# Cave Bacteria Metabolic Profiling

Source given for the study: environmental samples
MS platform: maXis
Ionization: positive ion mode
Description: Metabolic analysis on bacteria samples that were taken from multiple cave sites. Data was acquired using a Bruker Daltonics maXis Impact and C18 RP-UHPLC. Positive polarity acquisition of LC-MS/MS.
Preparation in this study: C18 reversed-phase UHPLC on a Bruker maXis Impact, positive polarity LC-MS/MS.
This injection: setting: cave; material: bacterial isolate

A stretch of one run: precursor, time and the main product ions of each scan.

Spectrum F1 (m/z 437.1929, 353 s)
m/z (Th)|Height
98.9877|73
194.0793|65
201.1374|65
211.1425|95
295.1977|62
296.9147|78
303.1298|94
311.1483|61
331.2078|68
437.1924|999

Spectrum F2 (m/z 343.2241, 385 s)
m/z (Th)|Height
115.0954|111
131.9257|108
163.0775|145
189.9504|118
221.0119|111
227.1413|118
228.1941|152
239.1749|100
244.0474|109
343.2262|999

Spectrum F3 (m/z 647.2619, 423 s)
m/z (Th)|Height
83.0812|102
301.1411|106
327.2231|113
328.2322|87
335.1244|999
336.1305|213
337.1026|123
339.1935|102
365.1407|103
371.2194|112

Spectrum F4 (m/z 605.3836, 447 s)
m/z (Th)|Height
211.1455|70
301.1440|193
302.1486|86
313.2030|74
323.2289|75
327.2287|999
328.2338|150
329.2411|109
342.7135|74
370.9597|75

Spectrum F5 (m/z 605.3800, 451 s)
m/z (Th)|Height
74.9041|53
135.0443|50
251.0999|50
271.0609|49
301.1435|167
311.2523|85
321.2344|72
327.2299|999
328.2303|253
341.2034|49

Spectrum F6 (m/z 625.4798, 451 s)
m/z (Th)|Height
305.2444|254
321.2411|183
325.2218|150
326.2172|121
327.2287|999
328.2318|552
475.9953|146
540.0075|255
622.0267|673
623.0306|548

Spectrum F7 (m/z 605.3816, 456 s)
m/z (Th)|Height
90.9807|68
146.0930|72
216.8680|67
293.2168|68
301.1413|182
327.2290|999
328.2299|321
329.2551|73
349.2279|105
465.2729|103

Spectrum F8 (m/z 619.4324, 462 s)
m/z (Th)|Height
212.9165|414
245.9295|348
315.2425|297
455.9853|594
475.9977|348
477.9862|316
478.9920|303
540.0073|999
558.0197|417
619.4318|645

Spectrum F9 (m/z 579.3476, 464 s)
m/z (Th)|Height
80.9478|82
299.1890|99
301.1415|176
301.1865|85
302.1497|85
327.2328|134
328.2289|124
453.2295|80
576.4127|94
579.3507|999

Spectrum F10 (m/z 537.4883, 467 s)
m/z (Th)|Height
181.0708|147
187.0711|142
188.0239|152
302.9179|150
313.2203|145
329.2366|190
348.9268|142
355.0204|152
382.9433|164
535.3210|999

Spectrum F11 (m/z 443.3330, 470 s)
m/z (Th)|Height
107.0851|113
112.0683|127
177.0174|104
185.0809|108
209.1053|136
218.0844|113
255.0572|118
261.1200|102
303.1533|109
443.3342|999

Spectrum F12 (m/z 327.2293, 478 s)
m/z (Th)|Height
84.0479|117
95.0873|108
113.0934|113
121.1003|90
133.1020|120
156.1370|92
164.9360|90
206.9867|93
283.1171|95
327.2290|999

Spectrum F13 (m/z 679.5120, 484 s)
m/z (Th)|Height
305.2448|115
306.2453|23
349.2715|20
351.2505|999
352.2532|217
353.2625|97

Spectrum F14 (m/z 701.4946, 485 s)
m/z (Th)|Height
90.9751|89
325.2047|91
327.2265|999
328.2296|166
329.2357|169
351.2501|76
371.2168|86
373.2324|712
374.2349|229
375.2455|78

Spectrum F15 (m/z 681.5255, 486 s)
m/z (Th)|Height
284.2663|43
305.2443|114
306.2495|49
349.2240|41
351.2497|999
352.2533|228
353.2010|50
353.2646|260
354.2668|48
416.9996|41

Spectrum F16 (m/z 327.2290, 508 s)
m/z (Th)|Height
124.0891|93
133.1134|90
175.0738|90
187.1175|96
194.1874|92
194.8721|80
246.0172|83
291.2731|85
325.2086|118
327.2295|999

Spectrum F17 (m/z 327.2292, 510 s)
m/z (Th)|Height
95.0874|99
97.0787|108
103.0774|112
165.1123|99
175.1476|133
259.2096|97
285.2815|155
286.2305|103
325.2153|156
327.2297|999

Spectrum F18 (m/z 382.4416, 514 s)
m/z (Th)|Height
142.0536|67
145.1023|74
150.1181|76
171.0779|74
189.1786|64
214.2536|248
271.1625|63
304.2374|79
364.1519|65
382.4396|999

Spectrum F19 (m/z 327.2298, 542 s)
m/z (Th)|Height
95.0824|74
103.0732|97
110.0989|78
145.0999|85
148.1131|105
228.1460|73
238.8754|76
249.2701|74
325.2166|86
327.2277|999

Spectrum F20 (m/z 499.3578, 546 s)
m/z (Th)|Height
104.0138|102
177.9973|130
194.1650|88
194.9025|108
214.0464|87
234.1539|90
247.1644|88
261.0943|102
284.8058|113
499.3585|999

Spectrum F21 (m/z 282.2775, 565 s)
m/z (Th)|Height
93.0687|543
107.0523|550
115.9651|999
121.0251|558
150.0359|558
157.1007|586
199.1098|963
208.8898|782
220.8732|630
229.1598|927

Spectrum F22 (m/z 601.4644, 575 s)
m/z (Th)|Height
90.9788|19
189.0994|15
231.0436|15
240.8859|18
321.2454|25
325.2114|20
327.2295|19
333.2524|28
599.3636|20
601.4646|999

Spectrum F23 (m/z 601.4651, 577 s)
m/z (Th)|Height
90.9788|9
118.0938|11
254.2882|10
321.2400|16
322.2373|11
327.2286|10
332.9946|9
538.4631|9
598.6065|11
601.4638|999

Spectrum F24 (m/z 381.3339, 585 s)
m/z (Th)|Height
95.0878|56
97.1021|58
135.1235|60
143.0909|55
214.2617|51
247.2502|52
321.1394|60
338.3379|133
339.2410|51
381.3326|999

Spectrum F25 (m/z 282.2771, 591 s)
m/z (Th)|Height
118.9702|595
131.0857|999
159.0788|896
169.0972|786
183.1173|742
192.8730|918
199.1449|624
210.8835|668
220.8640|947
240.2642|837

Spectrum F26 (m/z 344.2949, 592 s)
m/z (Th)|Height
135.1159|71
147.1189|73
166.0916|80
175.0762|75
175.1051|119
287.2340|134
301.2560|71
328.2627|214
329.2733|99
344.2935|999

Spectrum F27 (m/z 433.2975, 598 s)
m/z (Th)|Height
164.9863|319
179.0004|971
180.0016|314
194.9970|787
197.0113|431
198.9899|384
213.0056|672
214.9873|361
229.0020|999
433.2978|397

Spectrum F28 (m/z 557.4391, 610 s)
m/z (Th)|Height
82.9507|71
140.0799|82
158.9411|86
231.1191|72
247.1751|73
277.1691|74
421.2029|73
443.1665|92
555.4202|81
557.4402|999

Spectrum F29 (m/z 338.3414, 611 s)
m/z (Th)|Height
95.0851|265
107.0892|261
111.0793|268
111.1128|317
128.1066|473
149.1285|359
161.1380|265
171.0804|317
303.3055|348
338.3430|999

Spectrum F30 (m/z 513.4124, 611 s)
m/z (Th)|Height
137.1429|35
165.1426|41
256.2617|173
278.2090|48
283.2626|93
284.2696|36
343.2186|38
470.3348|56
511.3842|46
513.4119|999

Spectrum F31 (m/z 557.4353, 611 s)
m/z (Th)|Height
104.9911|87
110.1093|81
142.0820|79
169.0352|85
212.1660|89
275.2331|91
327.2306|91
344.2234|87
434.6856|91
557.4399|999

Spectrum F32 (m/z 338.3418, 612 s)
m/z (Th)|Height
86.0625|157
95.0872|257
97.0666|181
107.0850|232
111.1184|151
116.1042|241
121.1038|185
137.1360|165
258.2052|149
338.3404|999

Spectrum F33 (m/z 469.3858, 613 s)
m/z (Th)|Height
164.0487|34
173.0857|32
189.0283|37
201.0921|33
225.1386|33
225.2430|32
260.1028|31
301.0664|33
466.5367|38
469.3858|999

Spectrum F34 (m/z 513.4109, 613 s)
m/z (Th)|Height
114.0953|39
256.2642|127
283.2633|60
284.2657|62
294.9141|36
318.7939|48
399.8231|35
469.3303|85
511.3948|36
513.4126|999

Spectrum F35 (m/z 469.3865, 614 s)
m/z (Th)|Height
83.0867|44
177.1313|34
179.0732|32
186.0667|33
231.0589|39
242.0643|41
426.3562|43
466.5560|34
467.5442|41
469.3858|999

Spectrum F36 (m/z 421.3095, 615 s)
m/z (Th)|Height
80.9481|23
158.9964|23
253.1550|28
309.1865|131
310.1892|43
365.2487|290
366.2487|110
402.3355|22
419.3451|25
421.3100|999

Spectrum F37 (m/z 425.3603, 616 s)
m/z (Th)|Height
141.0038|61
176.9917|95
184.9837|54
313.1924|55
343.1184|54
359.2203|56
422.3146|61
423.2014|85
423.3192|95
425.3590|999

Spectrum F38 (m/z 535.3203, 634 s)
m/z (Th)|Height
184.0737|152
233.1119|162
260.8633|199
286.9568|152
318.7921|203
363.7996|170
381.7973|250
408.7791|244
453.7799|199
535.3222|999

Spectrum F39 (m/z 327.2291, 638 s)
m/z (Th)|Height
126.9669|95
215.8915|103
220.8700|72
228.8977|70
233.9005|116
238.8790|85
243.8862|72
261.8995|72
325.2188|158
327.2286|999

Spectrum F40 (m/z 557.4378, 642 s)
m/z (Th)|Height
89.0590|69
108.0521|95
129.0737|72
305.2405|84
321.2576|69
335.1530|67
341.2320|68
390.3451|87
555.4825|87
557.4368|999

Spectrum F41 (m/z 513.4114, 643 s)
m/z (Th)|Height
109.0981|67
123.0087|51
145.1001|55
256.2599|97
283.2645|122
313.0764|62
343.2223|77
469.3762|124
511.4318|79
513.4127|999

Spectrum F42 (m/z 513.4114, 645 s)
m/z (Th)|Height
177.0625|53
256.2646|95
256.3083|50
283.2664|124
284.2608|53
287.1792|54
299.2001|55
469.3763|46
470.3781|69
513.4119|999

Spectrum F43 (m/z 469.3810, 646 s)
m/z (Th)|Height
104.9728|36
149.0023|35
156.9849|37
170.9998|38
257.1425|36
287.1743|133
288.1741|43
353.2695|40
421.3064|36
469.3831|999

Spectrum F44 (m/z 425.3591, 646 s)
m/z (Th)|Height
153.0186|78
174.9909|130
189.9969|112
191.0021|90
201.0040|87
215.0365|88
359.2144|73
423.2367|104
423.2763|89
425.3612|999

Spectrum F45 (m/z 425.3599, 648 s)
m/z (Th)|Height
173.0080|74
175.0005|72
181.0359|76
184.9898|85
185.0104|94
189.0035|148
201.0412|69
203.0216|77
342.2025|77
425.3590|999

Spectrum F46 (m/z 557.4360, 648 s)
m/z (Th)|Height
123.1165|55
149.0507|52
278.0332|54
307.1217|55
366.2155|51
374.2357|54
421.2310|51
444.1513|52
555.4681|55
557.4350|999

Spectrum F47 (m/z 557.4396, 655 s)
m/z (Th)|Height
179.0333|135
223.1719|95
244.1225|96
327.2263|151
347.2253|110
349.1875|108
363.7937|105
402.1046|129
419.1908|97
557.4411|999

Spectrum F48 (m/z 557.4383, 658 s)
m/z (Th)|Height
82.9454|89
158.9678|109
167.1670|81
210.0752|83
255.0593|78
271.1660|81
421.2930|88
511.4181|90
555.4568|89
557.4365|999

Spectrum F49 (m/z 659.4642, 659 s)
m/z (Th)|Height
95.0873|35
134.9790|67
184.8836|34
255.0570|42
327.2247|44
363.2035|41
419.2573|57
420.2520|37
523.4703|50
659.4653|999

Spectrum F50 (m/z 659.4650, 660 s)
m/z (Th)|Height
95.0854|50
134.9864|53
137.1364|42
321.2400|45
327.2244|79
329.2483|45
523.4715|51
545.4516|75
657.4492|94
659.4642|999

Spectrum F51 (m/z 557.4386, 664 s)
m/z (Th)|Height
114.0955|90
160.9777|94
214.1019|80
224.1885|84
227.0407|99
327.2742|88
341.1714|88
374.2328|92
416.1072|86
557.4374|999

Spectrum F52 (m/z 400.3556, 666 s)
m/z (Th)|Height
120.9778|116
154.9904|115
171.1145|101
193.1252|107
200.0366|109
225.0165|105
250.0870|101
309.1777|155
398.2323|133
400.3572|999

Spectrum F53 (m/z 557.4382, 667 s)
m/z (Th)|Height
184.9028|85
203.0648|76
235.0403|75
359.1190|84
391.1708|78
404.8357|76
473.2481|78
526.2648|81
555.4159|131
557.4398|999

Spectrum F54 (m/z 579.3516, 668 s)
m/z (Th)|Height
126.9778|114
132.1041|162
144.0414|127
231.0591|114
273.0320|123
301.1475|186
353.2592|116
389.1997|120
477.3998|109
579.3542|999

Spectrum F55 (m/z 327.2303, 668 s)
m/z (Th)|Height
210.8817|78
215.8901|80
220.8709|84
222.8589|57
233.8999|70
238.8764|79
243.8878|94
245.8813|91
325.2099|139
327.2300|999

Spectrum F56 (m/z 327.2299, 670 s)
m/z (Th)|Height
115.9649|76
192.8750|65
210.8871|77
217.8847|70
220.8727|72
228.8938|107
230.8961|64
261.8952|142
325.2131|208
327.2296|999

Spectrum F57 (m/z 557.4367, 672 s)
m/z (Th)|Height
82.9471|65
101.0730|70
219.0865|60
255.0560|61
309.1667|71
327.2291|93
343.0259|64
383.0159|61
555.4565|90
557.4370|999

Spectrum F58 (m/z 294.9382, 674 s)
m/z (Th)|Height
90.9732|153
115.9641|999
116.9705|184
117.9598|769
119.9542|396
128.9654|158
133.9752|311
211.9441|119
229.0328|113
229.9586|284

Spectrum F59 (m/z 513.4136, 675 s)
m/z (Th)|Height
119.0814|65
203.0793|63
247.0760|62
256.2612|120
283.2646|86
343.2294|188
408.7894|105
425.1339|69
511.3566|66
513.4119|999

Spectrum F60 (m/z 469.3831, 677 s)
m/z (Th)|Height
84.0460|50
169.0094|52
187.0060|66
189.0008|59
190.0106|57
295.1872|55
339.1628|75
375.2057|56
407.3583|52
469.3859|999

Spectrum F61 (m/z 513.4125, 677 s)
m/z (Th)|Height
176.0719|43
176.9989|44
246.1012|45
256.2623|67
283.2628|49
301.0836|51
347.1421|86
381.7953|45
445.3724|51
513.4107|999

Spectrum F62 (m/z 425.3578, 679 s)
m/z (Th)|Height
131.0026|97
139.9999|83
160.9869|105
170.9948|90
173.0115|162
176.9839|82
199.0258|155
203.0232|87
221.0849|90
425.3590|999

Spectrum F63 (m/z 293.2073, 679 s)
m/z (Th)|Height
115.9637|999
117.9596|549
119.9537|241
128.9653|90
133.9753|181
156.9974|92
211.9433|236
229.9525|106
231.9538|130
247.9652|116

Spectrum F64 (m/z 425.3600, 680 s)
m/z (Th)|Height
116.9722|210
118.9679|150
142.9989|229
160.9701|161
170.9933|234
177.0048|220
185.0104|286
198.9979|138
199.0232|150
425.3586|999

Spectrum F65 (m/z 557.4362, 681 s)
m/z (Th)|Height
151.0135|63
153.0133|59
158.9714|62
220.1001|62
243.0613|57
267.1030|59
387.1885|66
487.2786|60
555.3819|80
557.4402|999

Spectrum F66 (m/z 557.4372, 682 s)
m/z (Th)|Height
195.1414|90
199.0342|67
241.0478|65
271.1561|68
293.2134|67
337.1136|74
388.2194|71
398.2192|67
500.0594|74
557.4386|999

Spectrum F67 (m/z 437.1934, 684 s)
m/z (Th)|Height
159.0000|82
171.0005|75
181.0608|79
185.0112|79
189.0257|76
237.1236|80
267.0678|74
335.1758|73
411.1196|77
437.1952|999

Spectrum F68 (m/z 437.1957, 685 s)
m/z (Th)|Height
116.9771|123
170.9927|173
205.0443|105
230.8178|96
271.3239|117
303.1253|150
304.1311|94
325.2097|155
373.1932|95
437.1936|999

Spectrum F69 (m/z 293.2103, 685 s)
m/z (Th)|Height
109.1006|66
115.9637|999
117.9599|477
125.9601|76
133.9748|119
195.9638|77
211.9497|135
221.1444|70
229.9594|163
236.1207|91

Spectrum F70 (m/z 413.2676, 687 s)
m/z (Th)|Height
132.9874|359
150.0526|325
184.1683|344
223.8048|330
303.1572|325
325.2099|344
327.2143|425
410.4709|999
411.4747|392
413.2720|335

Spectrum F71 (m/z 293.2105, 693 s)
m/z (Th)|Height
115.9642|800
117.9598|999
119.9548|150
133.9764|242
135.9689|147
150.1402|100
158.9654|83
206.9724|92
211.9476|295
229.9508|159

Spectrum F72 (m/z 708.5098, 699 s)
m/z (Th)|Height
439.2027|174
495.2659|763
496.2693|260
551.3273|886
552.3311|366
607.3892|999
608.3894|362
609.3924|101
663.4531|661
664.4575|372

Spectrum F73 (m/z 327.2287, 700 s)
m/z (Th)|Height
115.9637|140
210.8856|99
215.8882|113
220.8664|187
233.9000|151
243.8855|154
245.8817|116
261.8937|145
325.2125|171
327.2290|999

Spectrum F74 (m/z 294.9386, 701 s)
m/z (Th)|Height
115.9638|999
117.9604|919
119.9548|105
133.9758|172
135.9659|103
158.9610|116
211.9476|101
213.9385|170
229.9579|156
254.2753|111

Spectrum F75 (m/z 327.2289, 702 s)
m/z (Th)|Height
115.9623|158
126.9671|128
192.8741|98
212.8769|85
216.8921|114
233.8997|118
238.8746|99
261.8960|146
325.2128|176
327.2288|999

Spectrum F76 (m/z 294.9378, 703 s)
m/z (Th)|Height
115.9631|999
116.9696|146
117.9605|806
118.9637|128
119.9555|221
121.9525|122
133.9735|111
211.9468|162
229.9593|136
231.9499|109

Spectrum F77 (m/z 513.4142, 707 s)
m/z (Th)|Height
176.0724|58
189.0151|49
256.2635|97
345.2025|50
376.9067|47
381.2995|52
407.1269|61
445.1263|60
467.1194|55
513.4130|999

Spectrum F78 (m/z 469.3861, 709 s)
m/z (Th)|Height
139.0424|57
144.9256|46
164.9951|43
174.9922|52
178.9990|42
190.0167|49
199.0627|43
301.2062|69
467.3171|46
469.3882|999

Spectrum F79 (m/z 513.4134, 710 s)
m/z (Th)|Height
142.1275|48
165.0895|45
256.2648|70
283.2620|121
299.1940|59
327.8180|60
343.2199|78
353.2483|45
377.2917|49
513.4124|999

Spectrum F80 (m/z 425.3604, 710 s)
m/z (Th)|Height
158.9990|68
170.9977|102
174.9912|123
176.9849|66
185.0150|75
189.0041|118
195.0663|76
199.0003|63
241.0743|87
425.3604|999

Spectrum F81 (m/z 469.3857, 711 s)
m/z (Th)|Height
89.0610|58
116.9714|48
185.0083|46
223.0984|46
263.0837|48
266.1425|48
341.1865|48
382.1732|47
401.2323|63
469.3853|999

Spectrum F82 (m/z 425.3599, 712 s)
m/z (Th)|Height
116.9839|80
131.0035|70
158.9937|117
174.9934|108
179.0162|83
184.9875|142
185.0090|100
199.0233|111
213.0436|81
425.3601|999

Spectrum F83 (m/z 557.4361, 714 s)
m/z (Th)|Height
147.0411|83
148.9393|74
170.9974|78
200.9935|80
227.0216|77
249.0697|77
353.2810|83
354.9830|88
474.1515|77
557.4408|999

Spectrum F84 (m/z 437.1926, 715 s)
m/z (Th)|Height
171.0311|80
174.8502|88
179.0411|68
191.0011|110
198.0482|77
227.0905|89
288.0320|79
313.1640|102
332.1899|68
437.1924|999

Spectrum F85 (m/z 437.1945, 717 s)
m/z (Th)|Height
143.0039|85
158.9993|88
174.9921|88
234.0786|130
243.1113|92
270.3195|88
273.1046|85
345.2100|98
435.3359|130
437.1934|999

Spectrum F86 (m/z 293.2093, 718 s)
m/z (Th)|Height
76.9342|82
115.9645|999
117.9602|945
119.9545|197
136.9735|102
167.9779|72
211.9466|95
229.9550|162
231.9556|114
247.9691|128

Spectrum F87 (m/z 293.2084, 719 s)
m/z (Th)|Height
80.9357|169
115.9650|999
117.9597|996
119.9548|483
133.9745|242
137.9663|143
149.0901|156
211.9501|248
229.9550|267
247.9733|143

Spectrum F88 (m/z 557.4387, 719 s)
m/z (Th)|Height
185.0571|99
205.1950|77
225.9811|64
233.0773|115
327.2294|78
341.2180|84
347.0663|71
421.2652|71
443.1951|71
557.4382|999

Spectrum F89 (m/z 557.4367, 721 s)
m/z (Th)|Height
144.0056|66
231.0624|66
232.0806|74
290.0095|75
327.2275|82
367.1755|71
377.0763|69
487.1631|87
493.1366|78
557.4395|999

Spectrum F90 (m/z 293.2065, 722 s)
m/z (Th)|Height
115.9642|999
116.9682|124
117.9588|547
119.9564|165
133.9731|92
135.9701|102
158.9639|102
211.9467|145
229.9590|164
249.9708|90

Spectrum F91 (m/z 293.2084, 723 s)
m/z (Th)|Height
93.0734|93
115.9643|999
117.9602|970
119.8480|83
119.9540|102
133.9747|252
158.9686|80
211.9510|132
229.9578|322
247.9619|174

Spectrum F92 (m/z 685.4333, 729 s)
m/z (Th)|Height
90.9791|107
229.8072|86
287.1262|89
316.2187|82
321.2366|83
351.2501|82
417.2270|103
571.4780|97
683.4543|97
685.4376|999

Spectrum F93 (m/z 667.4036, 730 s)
m/z (Th)|Height
158.9583|85
181.0848|85
277.1469|97
309.2762|84
343.2219|216
357.2047|123
365.1347|120
367.1954|88
665.4344|94
667.4039|999

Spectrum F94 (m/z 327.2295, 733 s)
m/z (Th)|Height
116.9704|168
210.8859|110
212.8773|102
215.8889|253
217.8851|102
220.8694|125
233.9011|158
234.9052|106
235.8953|127
327.2297|999

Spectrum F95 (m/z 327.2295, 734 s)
m/z (Th)|Height
117.9585|91
192.8755|83
215.8913|142
217.8845|127
220.8739|103
233.9005|169
238.8801|121
261.8919|82
325.2152|102
327.2279|999

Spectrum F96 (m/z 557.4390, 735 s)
m/z (Th)|Height
148.9566|104
269.0267|129
325.2317|107
327.2289|96
409.2150|109
422.1672|103
443.3372|103
476.3669|100
555.4803|100
557.4409|999

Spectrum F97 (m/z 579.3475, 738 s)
m/z (Th)|Height
90.9759|120
116.9692|129
119.0855|125
150.0551|122
255.0585|146
327.2266|270
329.2444|122
513.9570|131
577.3430|133
579.3514|999

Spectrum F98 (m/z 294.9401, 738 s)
m/z (Th)|Height
115.9642|999
116.9620|87
117.9600|664
118.9616|120
119.9559|114
133.9752|144
135.9672|135
211.9426|146
229.9590|314
231.9487|141

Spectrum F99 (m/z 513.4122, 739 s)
m/z (Th)|Height
173.0726|56
181.0360|55
186.0150|57
224.9030|65
254.1266|61
255.0622|71
256.2619|72
343.2177|117
397.8025|59
513.4117|999

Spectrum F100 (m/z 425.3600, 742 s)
m/z (Th)|Height
117.9599|95
119.0138|73
130.9982|72
158.9973|98
189.0078|105
190.9999|85
203.0231|97
213.0401|83
359.2083|84
425.3588|999

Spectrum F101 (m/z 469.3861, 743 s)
m/z (Th)|Height
140.0731|46
158.9940|53
171.0495|45
184.8865|47
197.0705|45
213.0314|65
216.2012|47
341.1794|54
467.5453|67
469.3870|999

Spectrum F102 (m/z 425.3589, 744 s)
m/z (Th)|Height
101.0711|105
116.9711|172
172.9816|109
181.0496|112
185.0114|111
185.9854|126
187.0250|105
190.9996|116
199.0005|110
425.3591|999

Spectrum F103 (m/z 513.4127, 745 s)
m/z (Th)|Height
231.2462|62
249.0664|65
256.2602|174
283.2612|134
284.2641|85
328.2313|66
349.2911|69
364.8746|63
374.2480|66
513.4128|999

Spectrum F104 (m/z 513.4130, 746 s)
m/z (Th)|Height
283.2619|65
299.1970|51
321.2503|48
343.2244|96
363.7898|69
383.9820|51
409.7980|47
414.1513|47
456.9543|59
513.4111|999

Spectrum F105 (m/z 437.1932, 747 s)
m/z (Th)|Height
140.0661|151
157.0146|139
171.9946|103
173.0120|106
217.0849|80
303.1232|107
315.1675|98
331.1732|141
388.3217|94
437.1940|999

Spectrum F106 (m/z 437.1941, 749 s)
m/z (Th)|Height
145.0215|238
167.1444|104
179.0045|118
189.0119|112
270.3132|135
271.1341|101
296.9773|101
325.1636|104
435.3272|138
437.1959|999

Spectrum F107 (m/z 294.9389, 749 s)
m/z (Th)|Height
98.9642|140
115.9651|999
117.9596|959
119.9553|433
120.9542|192
128.9635|154
133.9778|217
156.0977|122
211.9490|240
229.9560|247

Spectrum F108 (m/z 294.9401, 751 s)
m/z (Th)|Height
78.9331|95
115.9640|999
117.9604|648
119.9552|166
135.9713|123
159.1076|99
211.9473|194
213.9420|102
229.9556|180
254.2941|94

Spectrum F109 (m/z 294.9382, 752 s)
m/z (Th)|Height
115.9644|931
116.9712|390
117.9594|999
118.9599|160
119.9546|334
133.9736|211
135.9674|129
211.9474|165
213.9430|150
229.9578|300

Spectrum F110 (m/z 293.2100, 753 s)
m/z (Th)|Height
115.9647|979
117.9599|999
119.9547|166
121.9662|92
125.9586|142
133.9720|117
187.1451|95
211.9466|250
229.9552|115
247.9692|220

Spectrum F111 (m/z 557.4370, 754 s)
m/z (Th)|Height
118.9681|77
175.0315|78
189.1676|82
277.2186|74
285.1581|75
321.1570|69
325.2057|109
399.0920|69
476.3091|64
557.4361|999

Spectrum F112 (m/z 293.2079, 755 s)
m/z (Th)|Height
97.9522|108
115.9640|999
117.9590|493
118.9597|108
119.9554|237
121.9594|98
133.9745|164
211.9475|132
229.9541|325
247.1287|110

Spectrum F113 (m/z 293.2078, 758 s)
m/z (Th)|Height
115.9629|999
117.9595|955
118.9610|125
119.9551|287
133.9731|147
153.9909|123
211.9472|285
229.9556|445
233.9046|134
237.1780|128

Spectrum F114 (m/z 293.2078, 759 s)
m/z (Th)|Height
74.9402|94
109.1291|74
111.8746|81
115.9640|999
117.9599|384
119.9536|110
133.9743|110
165.1384|93
211.9436|97
229.9530|240

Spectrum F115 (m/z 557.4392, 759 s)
m/z (Th)|Height
135.0858|88
153.0499|88
255.0637|90
301.2145|88
315.1508|91
325.2199|93
343.2282|87
406.3357|94
423.1262|96
557.4360|999

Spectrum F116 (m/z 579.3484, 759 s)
m/z (Th)|Height
90.9787|136
175.1130|116
183.0633|122
255.0621|210
301.1421|153
327.2312|130
339.1124|102
341.1691|93
373.2241|191
579.3479|999

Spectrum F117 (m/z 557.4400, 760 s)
m/z (Th)|Height
153.1020|101
197.0205|115
255.0513|150
325.2113|138
327.2308|150
357.0128|106
361.1788|103
391.1519|115
419.1462|115
557.4348|999

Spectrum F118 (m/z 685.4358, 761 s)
m/z (Th)|Height
134.9828|114
153.0627|152
184.9786|115
323.7350|112
343.1410|110
343.2236|117
355.9882|121
375.1374|108
529.3658|117
685.4380|999
